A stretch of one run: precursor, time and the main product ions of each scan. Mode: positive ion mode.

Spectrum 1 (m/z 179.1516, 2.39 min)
major (>30%) at m/z 120.081.
moderate (5-30%) at m/z 103.055	121.084	160.112.
minor (<5%) at m/z 59.050	105.070	119.073.

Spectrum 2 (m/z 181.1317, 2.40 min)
major (>30%) at m/z 121.084	179.126.
moderate (5-30%) at m/z 120.081	122.088	161.116.
minor (<5%) at m/z 104.058.

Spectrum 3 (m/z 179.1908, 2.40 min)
major (>30%) at m/z 120.081.
moderate (5-30%) at m/z 103.055	121.085	160.112.
minor (<5%) at m/z 59.050	105.070	119.073.

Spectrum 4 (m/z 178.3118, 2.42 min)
major (>30%) at m/z 120.081.
moderate (5-30%) at m/z 121.084	160.112.
minor (<5%) at m/z 59.050	103.055	105.070	119.073.

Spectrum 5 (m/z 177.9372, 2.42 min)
major (>30%) at m/z 120.081.
moderate (5-30%) at m/z 121.084	160.112.
minor (<5%) at m/z 59.050	103.055	105.071	119.073.

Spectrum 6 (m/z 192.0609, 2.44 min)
major (>30%) at m/z 128.019.
moderate (5-30%) at m/z 59.050	86.994	100.025	105.004	110.010	129.022	130.018	146.030	151.036.
minor (<5%) at m/z 68.984	82.015	118.035	147.031	148.029	166.981	169.043.

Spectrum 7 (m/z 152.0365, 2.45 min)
major (>30%) at m/z 89.060	100.025	128.019.
moderate (5-30%) at m/z 68.984	82.015	86.994	101.027	102.022	105.004	106.006	107.002	110.010	118.035	129.022	130.017	134.062	146.030	150.128.

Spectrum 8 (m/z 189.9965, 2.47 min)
major (>30%) at m/z 128.019.
moderate (5-30%) at m/z 86.993	100.025	110.010	146.030	149.024	164.986	166.984.
minor (<5%) at m/z 68.984	82.015	105.005	118.037	122.962	124.960	151.036.

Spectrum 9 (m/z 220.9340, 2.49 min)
major (>30%) at m/z 120.081	178.123.
moderate (5-30%) at m/z 87.046	90.977	121.085	179.126.
minor (<5%) at m/z 160.114	178.101.

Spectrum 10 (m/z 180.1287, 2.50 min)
major (>30%) at m/z 120.081	178.123.
moderate (5-30%) at m/z 103.055	121.084	160.112.
minor (<5%) at m/z 56.966	59.050	91.055	93.070	105.070	119.073	180.129.

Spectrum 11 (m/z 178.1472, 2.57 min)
major (>30%) at m/z 120.081.
moderate (5-30%) at m/z 121.085	160.112.
minor (<5%) at m/z 59.050	103.055	105.070	119.073.

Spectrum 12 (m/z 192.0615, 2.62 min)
major (>30%) at m/z 128.019.
moderate (5-30%) at m/z 59.050	82.014	86.994	100.025	105.004	110.010	118.035	129.020	130.018	146.030.
minor (<5%) at m/z 68.983	101.027	102.023	147.031	148.029	151.036	166.981.

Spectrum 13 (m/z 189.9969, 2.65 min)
major (>30%) at m/z 128.019.
moderate (5-30%) at m/z 86.993	100.026	110.010	146.030	149.025	151.036	164.983	166.982.
minor (<5%) at m/z 59.050	82.014	105.005	118.037	122.963	124.960.

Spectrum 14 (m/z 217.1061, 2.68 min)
major (>30%) at m/z 120.081	178.123	217.106.
moderate (5-30%) at m/z 111.045	155.072	173.083	215.125.
minor (<5%) at m/z 55.056	83.050	92.951	95.087	101.061	111.081	113.062	181.124	183.104	199.098.

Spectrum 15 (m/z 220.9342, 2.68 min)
major (>30%) at m/z 87.045	120.081	178.123.
moderate (5-30%) at m/z 90.977	111.970	179.129.
minor (<5%) at m/z 59.051	84.961	101.062	102.024	108.133	121.085	134.868	139.964	158.162	187.150	192.876	197.782.

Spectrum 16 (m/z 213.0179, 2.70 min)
major (>30%) at m/z 84.960	88.953.
moderate (5-30%) at m/z 88.076	102.972	106.965	125.988	129.980	143.997	147.992.
minor (<5%) at m/z 81.071	85.066	89.061	95.087	109.103	124.975	141.002	177.093	195.140.

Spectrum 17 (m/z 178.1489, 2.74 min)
major (>30%) at m/z 120.081.
moderate (5-30%) at m/z 121.084	160.112.
minor (<5%) at m/z 59.050	103.055	105.070	119.073.

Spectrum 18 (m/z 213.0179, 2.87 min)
major (>30%) at m/z 84.960	88.077	88.953	143.997.
moderate (5-30%) at m/z 102.972	106.965	125.986	147.990.
minor (<5%) at m/z 57.071	89.062	95.051	95.087	109.103	129.980	137.116	147.144	162.009	195.141.

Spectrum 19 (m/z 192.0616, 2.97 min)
major (>30%) at m/z 128.019.
moderate (5-30%) at m/z 59.050	82.014	86.994	100.025	105.004	110.009	118.035	129.022	130.018	146.030	151.036.
minor (<5%) at m/z 68.984	111.012	147.032	148.029	166.981.

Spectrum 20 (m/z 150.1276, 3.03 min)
major (>30%) at m/z 89.060	100.025	128.019	150.128.
moderate (5-30%) at m/z 68.984	82.015	86.994	105.004	110.009	118.035	129.022	134.060	146.030.
minor (<5%) at m/z 59.050	73.066	87.045	123.015	147.033.

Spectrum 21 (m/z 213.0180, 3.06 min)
major (>30%) at m/z 84.960	88.953	143.997.
moderate (5-30%) at m/z 88.076	102.972	106.965	125.988	141.002	147.992	177.129	195.124.
minor (<5%) at m/z 89.061	99.045	109.103	129.981	147.981	162.009	171.152.

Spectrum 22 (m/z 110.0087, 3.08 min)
major (>30%) at m/z 67.056	108.082.
moderate (5-30%) at m/z 70.066	83.062.

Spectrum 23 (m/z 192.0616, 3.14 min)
major (>30%) at m/z 128.019.
moderate (5-30%) at m/z 59.050	82.015	86.994	100.025	105.005	110.009	129.022	130.019	146.032	151.036.
minor (<5%) at m/z 68.984	118.035	120.083	147.033	148.029	166.981.

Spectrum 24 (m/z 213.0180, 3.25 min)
major (>30%) at m/z 84.960	88.953.
moderate (5-30%) at m/z 88.076	102.972	106.965	125.988	129.981	143.997	147.990	162.009.
minor (<5%) at m/z 67.055	83.087	89.061	95.050	120.982	135.119	151.113	195.140.

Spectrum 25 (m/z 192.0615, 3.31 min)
major (>30%) at m/z 128.019.
moderate (5-30%) at m/z 59.050	82.015	86.994	100.025	105.004	110.010	118.035	129.022	130.019	134.096	146.030	151.036.
minor (<5%) at m/z 68.984	147.033	148.028	166.982.

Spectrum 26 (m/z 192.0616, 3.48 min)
major (>30%) at m/z 128.019.
moderate (5-30%) at m/z 59.050	82.015	86.994	100.025	105.004	110.010	129.022	130.018	146.030	151.036.
minor (<5%) at m/z 68.984	118.035	147.031	148.027	166.982.

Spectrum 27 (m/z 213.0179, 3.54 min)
major (>30%) at m/z 84.960	88.076	88.953.
moderate (5-30%) at m/z 102.972	106.965	124.975	125.988	143.997	147.990	195.141.
minor (<5%) at m/z 57.071	69.071	83.087	95.087	125.098	135.118	141.002.

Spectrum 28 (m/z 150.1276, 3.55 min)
major (>30%) at m/z 89.060	100.025	128.019	150.128.
moderate (5-30%) at m/z 68.984	82.015	86.994	105.004	110.009	118.037	123.016	129.022	134.060	146.030.
minor (<5%) at m/z 73.066	87.045	101.027	148.113.

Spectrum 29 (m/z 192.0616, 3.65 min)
major (>30%) at m/z 128.019.
moderate (5-30%) at m/z 59.050	86.994	100.025	105.004	110.010	129.022	130.017	146.032.
minor (<5%) at m/z 68.984	82.015	118.035	147.031	151.036	166.981.

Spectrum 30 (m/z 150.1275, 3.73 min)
major (>30%) at m/z 89.060	100.025	128.019	150.128.
moderate (5-30%) at m/z 68.984	82.015	86.994	105.004	110.010	118.035	129.022	134.060	146.030.
minor (<5%) at m/z 59.051	73.066	101.027.

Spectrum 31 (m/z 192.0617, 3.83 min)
major (>30%) at m/z 128.019.
moderate (5-30%) at m/z 59.050	82.014	86.994	100.025	105.004	110.010	129.022	130.018	146.030	151.036.
minor (<5%) at m/z 68.984	111.011	118.035	147.033	148.027	166.984.

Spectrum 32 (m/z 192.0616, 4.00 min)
major (>30%) at m/z 128.019.
moderate (5-30%) at m/z 59.050	82.014	86.994	100.025	105.004	110.010	129.022	130.018	146.030	151.036.
minor (<5%) at m/z 68.984	118.035	147.033	148.029	166.984.

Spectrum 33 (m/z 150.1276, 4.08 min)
major (>30%) at m/z 89.060	100.025	128.019	150.128.
moderate (5-30%) at m/z 82.015	86.994	105.004	110.010	118.035	123.015	129.022	134.062	146.030.
minor (<5%) at m/z 59.050	68.984	73.066	101.027	107.072.

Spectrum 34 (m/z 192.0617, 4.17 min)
major (>30%) at m/z 128.019.
moderate (5-30%) at m/z 59.050	82.015	86.994	100.025	105.004	110.009	129.020	130.017	146.030	151.036.
minor (<5%) at m/z 68.983	118.035	147.033	148.029	166.982.

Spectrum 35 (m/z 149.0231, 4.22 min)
major (>30%) at m/z 123.965	128.019.
moderate (5-30%) at m/z 64.928	73.066	82.015	86.994	89.060	100.025	105.004	110.010	118.035	146.030	146.982	149.023.
minor (<5%) at m/z 68.983	87.045	105.955	124.969.

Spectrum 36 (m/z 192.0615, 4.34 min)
major (>30%) at m/z 128.019.
moderate (5-30%) at m/z 59.050	82.015	86.994	100.025	105.004	110.010	118.035	129.022	130.019	146.030	151.036.
minor (<5%) at m/z 68.984	101.027	147.033	166.981.

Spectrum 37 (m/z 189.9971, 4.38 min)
major (>30%) at m/z 128.020.
moderate (5-30%) at m/z 86.994	100.025	105.004	110.010	146.030	151.036	164.984	166.982.
minor (<5%) at m/z 68.984	82.015	118.036	122.963	124.960	149.023.

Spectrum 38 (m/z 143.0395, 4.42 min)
major (>30%) at m/z 121.966.
moderate (5-30%) at m/z 62.930	79.019	88.024	103.957.
minor (<5%) at m/z 59.061	70.014	84.960	120.024.

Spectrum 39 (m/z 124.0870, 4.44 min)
major (>30%) at m/z 122.097	124.087.
moderate (5-30%) at m/z 79.019	84.961	88.025.
minor (<5%) at m/z 56.966	70.014	79.056	81.071	83.062	84.956	89.061	92.119	96.046	97.030	100.026	102.971	106.067.

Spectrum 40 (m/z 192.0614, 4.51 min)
major (>30%) at m/z 128.019.
moderate (5-30%) at m/z 59.050	82.014	86.994	100.025	105.004	110.009	129.022	130.017	146.030	151.035.
minor (<5%) at m/z 68.983	118.035	147.031	148.029	166.981.

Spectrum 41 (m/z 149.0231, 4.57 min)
major (>30%) at m/z 123.965	128.019.
moderate (5-30%) at m/z 64.928	73.066	86.994	89.060	100.025	105.004	110.010	118.035	124.969	146.030	146.982	149.023.
minor (<5%) at m/z 59.050	82.015	105.955	134.061.

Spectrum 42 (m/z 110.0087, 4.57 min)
major (>30%) at m/z 108.081.
moderate (5-30%) at m/z 67.056	70.066.

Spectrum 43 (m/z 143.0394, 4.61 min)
major (>30%) at m/z 121.966.
moderate (5-30%) at m/z 62.930	79.019	88.024	103.957.
minor (<5%) at m/z 56.966	59.061	70.014	84.960	120.024.

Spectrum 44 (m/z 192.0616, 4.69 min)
major (>30%) at m/z 128.019.
moderate (5-30%) at m/z 59.050	82.015	86.994	100.026	105.004	110.010	118.035	129.022	130.019	146.030	151.036.
minor (<5%) at m/z 68.984	111.011	147.033	148.029	166.984.

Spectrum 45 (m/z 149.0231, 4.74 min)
major (>30%) at m/z 123.964	128.019.
moderate (5-30%) at m/z 64.928	86.994	89.061	100.026	105.005	105.955	110.010	118.035	146.030	146.982	149.023.
minor (<5%) at m/z 59.050	73.066	82.015	87.045	124.969.

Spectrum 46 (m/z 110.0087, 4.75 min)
major (>30%) at m/z 108.082.
moderate (5-30%) at m/z 64.975	67.056	69.046.

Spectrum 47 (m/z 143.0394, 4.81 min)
major (>30%) at m/z 121.966.
moderate (5-30%) at m/z 62.930	79.019	88.024	103.957.
minor (<5%) at m/z 59.061	70.013	120.024.

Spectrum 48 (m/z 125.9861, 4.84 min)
major (>30%) at m/z 124.089.
moderate (5-30%) at m/z 81.071	84.961	124.078.
minor (<5%) at m/z 58.066	63.907	83.062	85.030	109.066	124.041.

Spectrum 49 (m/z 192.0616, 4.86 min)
major (>30%) at m/z 128.019.
moderate (5-30%) at m/z 59.050	86.994	100.025	105.004	110.009	129.022	130.017	146.030	151.036.
minor (<5%) at m/z 68.983	82.015	101.027	111.012	118.035	147.033	148.029	166.982.

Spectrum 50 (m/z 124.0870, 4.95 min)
major (>30%) at m/z 122.097	124.087.
moderate (5-30%) at m/z 56.966	79.019	84.961	88.025.
minor (<5%) at m/z 67.055	81.071	83.062	95.087	96.046	102.971	106.067.

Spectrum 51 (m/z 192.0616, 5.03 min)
major (>30%) at m/z 128.019.
moderate (5-30%) at m/z 59.050	82.014	86.994	100.025	105.004	110.009	129.020	130.018	146.030	151.036.
minor (<5%) at m/z 68.983	118.035	147.033	148.028	166.981.

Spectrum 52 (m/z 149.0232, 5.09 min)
major (>30%) at m/z 123.965	128.019.
moderate (5-30%) at m/z 64.928	86.994	89.060	100.025	105.005	118.035	146.030	146.980	149.023.
minor (<5%) at m/z 59.050	73.066	82.015	105.955	110.010	124.970	147.093.

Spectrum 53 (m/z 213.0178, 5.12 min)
major (>30%) at m/z 84.960	88.077	88.953	143.997	147.992.
moderate (5-30%) at m/z 102.972	106.965	125.988	129.981.
minor (<5%) at m/z 89.061	95.087	99.045	106.949	135.118	137.865	158.029	162.010	187.095.

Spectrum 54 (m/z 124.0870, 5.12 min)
major (>30%) at m/z 122.097	124.087.
moderate (5-30%) at m/z 79.019	84.961	88.024.
minor (<5%) at m/z 56.966	67.055	81.071	83.062	96.046	97.030	100.026	102.972	106.067	122.061.

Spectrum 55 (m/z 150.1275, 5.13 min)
major (>30%) at m/z 89.060	100.025	128.019	150.128.
moderate (5-30%) at m/z 68.984	82.014	86.993	105.004	110.010	118.035	129.022	134.060	146.030.
minor (<5%) at m/z 73.066	87.005	106.006	123.015	148.114.

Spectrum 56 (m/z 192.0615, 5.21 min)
major (>30%) at m/z 128.019.
moderate (5-30%) at m/z 59.050	82.014	86.994	100.025	105.005	110.010	129.022	130.018	146.030	151.036.
minor (<5%) at m/z 68.983	118.037	147.033	148.029	166.981.

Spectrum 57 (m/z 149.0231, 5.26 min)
major (>30%) at m/z 123.965	128.019.
moderate (5-30%) at m/z 64.928	86.994	89.060	100.025	105.005	105.955	118.037	146.030	146.982	149.023.
minor (<5%) at m/z 68.983	73.066	82.015	110.010	124.969	124.979.

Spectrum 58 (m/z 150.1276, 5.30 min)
major (>30%) at m/z 89.060	100.025	128.019	150.128.
moderate (5-30%) at m/z 68.984	82.015	86.993	105.004	110.009	118.035	129.020	134.060	146.030.
minor (<5%) at m/z 59.050	73.066	148.114.

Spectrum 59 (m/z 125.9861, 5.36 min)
major (>30%) at m/z 124.087.
moderate (5-30%) at m/z 81.071	84.960	124.078.
minor (<5%) at m/z 58.066	69.035	83.062	85.061	85.066	102.972.

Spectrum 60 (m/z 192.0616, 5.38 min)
major (>30%) at m/z 128.019.
moderate (5-30%) at m/z 59.050	82.015	86.994	100.025	105.004	110.010	118.035	129.022	130.019	146.030	151.035.
minor (<5%) at m/z 68.983	111.012	147.033	148.029	166.982.

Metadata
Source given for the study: Law enforcement seizures, Powder
Study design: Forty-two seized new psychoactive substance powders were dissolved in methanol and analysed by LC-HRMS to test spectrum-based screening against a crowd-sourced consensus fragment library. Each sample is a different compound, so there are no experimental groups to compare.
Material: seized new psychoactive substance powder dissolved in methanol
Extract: methanol
Title: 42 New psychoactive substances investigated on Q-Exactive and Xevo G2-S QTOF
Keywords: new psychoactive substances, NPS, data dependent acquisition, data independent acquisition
